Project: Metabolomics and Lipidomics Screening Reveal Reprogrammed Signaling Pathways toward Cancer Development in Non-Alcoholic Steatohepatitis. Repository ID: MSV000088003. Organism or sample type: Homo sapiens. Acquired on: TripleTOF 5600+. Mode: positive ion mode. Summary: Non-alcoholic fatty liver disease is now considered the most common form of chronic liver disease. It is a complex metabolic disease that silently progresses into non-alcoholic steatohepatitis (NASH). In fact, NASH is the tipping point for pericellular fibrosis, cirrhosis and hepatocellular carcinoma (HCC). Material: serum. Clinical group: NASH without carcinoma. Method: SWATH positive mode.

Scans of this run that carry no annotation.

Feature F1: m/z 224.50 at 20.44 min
ProductMz | 149.024 | 205.160 | 220.182 | 217.111 | 159.070 | 145.102 | 177.056 | 121.101 | 222.112 | 219.172 | 73.065 | 207.166 | 221.149 | 155.079
Relative | 1.000 | 0.522 | 0.245 | 0.238 | 0.198 | 0.194 | 0.181 | 0.174 | 0.166 | 0.164 | 0.159 | 0.155 | 0.150 | 0.139

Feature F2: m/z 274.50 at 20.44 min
ProductMz | 149.023 | 150.027 | 205.084 | 256.299 | 270.279 | 121.028 | 57.069 | 201.049 | 135.116 | 219.210 | 271.286 | 206.094 | 269.248 | 67.053
Relative | 1.000 | 0.146 | 0.066 | 0.059 | 0.052 | 0.040 | 0.033 | 0.023 | 0.015 | 0.015 | 0.014 | 0.013 | 0.013 | 0.013

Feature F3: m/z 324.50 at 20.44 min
ProductMz | 129.019 | 319.299 | 317.250 | 139.003 | 185.082 | 309.227 | 304.303 | 285.223 | 267.214 | 147.081 | 131.086 | 157.014 | 112.896 | 95.086
Relative | 1.000 | 0.890 | 0.871 | 0.848 | 0.810 | 0.659 | 0.623 | 0.578 | 0.566 | 0.540 | 0.530 | 0.511 | 0.435 | 0.417

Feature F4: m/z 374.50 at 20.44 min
ProductMz | 185.083 | 129.019 | 149.024 | 195.124 | 259.157 | 112.895 | 363.311 | 341.265 | 105.070 | 368.318 | 129.061 | 133.092 | 361.225 | 366.303
Relative | 1.000 | 0.751 | 0.629 | 0.378 | 0.308 | 0.264 | 0.261 | 0.223 | 0.205 | 0.172 | 0.166 | 0.163 | 0.158 | 0.142

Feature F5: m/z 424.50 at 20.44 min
ProductMz | 185.080 | 129.017 | 259.154 | 157.013 | 139.002 | 329.160 | 186.084 | 217.035 | 273.097 | 361.222 | 403.232 | 213.077 | 330.165 | 269.139
Relative | 1.000 | 0.652 | 0.494 | 0.493 | 0.454 | 0.386 | 0.320 | 0.319 | 0.276 | 0.266 | 0.264 | 0.259 | 0.122 | 0.117

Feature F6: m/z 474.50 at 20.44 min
ProductMz | 105.070 | 466.329 | 119.048 | 249.113 | 369.168 | 283.174 | 468.391 | 341.018 | 445.119 | 59.061 | 106.073 | 429.089 | 383.148 | 467.322
Relative | 1.000 | 0.311 | 0.265 | 0.253 | 0.232 | 0.212 | 0.183 | 0.182 | 0.160 | 0.113 | 0.112 | 0.111 | 0.104 | 0.103

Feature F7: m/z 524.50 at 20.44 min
ProductMz | 489.224 | 105.069 | 490.229 | 249.111 | 510.389 | 184.072 | 369.167 | 508.372 | 491.229 | 119.049 | 281.048 | 511.394 | 106.071 | 506.358
Relative | 1.000 | 0.962 | 0.878 | 0.383 | 0.380 | 0.355 | 0.270 | 0.185 | 0.173 | 0.132 | 0.124 | 0.114 | 0.111 | 0.096

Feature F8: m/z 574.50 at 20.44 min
ProductMz | 562.330 | 556.447 | 550.629 | 563.331 | 550.385 | 539.419 | 561.397 | 557.448 | 551.636 | 570.460 | 184.077 | 403.149 | 133.087 | 560.357
Relative | 1.000 | 0.863 | 0.715 | 0.473 | 0.385 | 0.370 | 0.343 | 0.329 | 0.283 | 0.275 | 0.261 | 0.261 | 0.237 | 0.236

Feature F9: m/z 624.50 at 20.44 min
ProductMz | 621.398 | 610.183 | 355.070 | 600.468 | 611.188 | 612.182 | 622.402 | 613.192 | 601.467 | 540.448 | 609.453 | 356.074 | 604.445 | 357.070
Relative | 1.000 | 0.971 | 0.855 | 0.819 | 0.526 | 0.495 | 0.450 | 0.375 | 0.356 | 0.296 | 0.248 | 0.243 | 0.212 | 0.210

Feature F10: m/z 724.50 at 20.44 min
ProductMz | 703.578 | 184.074 | 704.583 | 705.582 | 709.443 | 702.537 | 425.215 | 717.577 | 185.078 | 628.496 | 719.571 | 716.566 | 706.548 | 711.470
Relative | 1.000 | 0.951 | 0.522 | 0.144 | 0.104 | 0.102 | 0.096 | 0.082 | 0.081 | 0.081 | 0.063 | 0.060 | 0.049 | 0.049

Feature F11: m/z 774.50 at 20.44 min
ProductMz | 760.588 | 184.074 | 761.591 | 756.556 | 758.565 | 757.560 | 762.598 | 768.585 | 769.572 | 759.572 | 185.078 | 772.576 | 425.213 | 672.536
Relative | 1.000 | 0.720 | 0.462 | 0.359 | 0.230 | 0.179 | 0.139 | 0.133 | 0.115 | 0.108 | 0.099 | 0.097 | 0.070 | 0.055

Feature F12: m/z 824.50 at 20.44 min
ProductMz | 441.191 | 425.217 | 442.195 | 806.573 | 443.193 | 807.578 | 810.599 | 184.074 | 426.220 | 811.609 | 403.234 | 808.578 | 812.603 | 813.616
Relative | 1.000 | 0.409 | 0.392 | 0.273 | 0.192 | 0.180 | 0.137 | 0.118 | 0.115 | 0.074 | 0.063 | 0.056 | 0.045 | 0.025
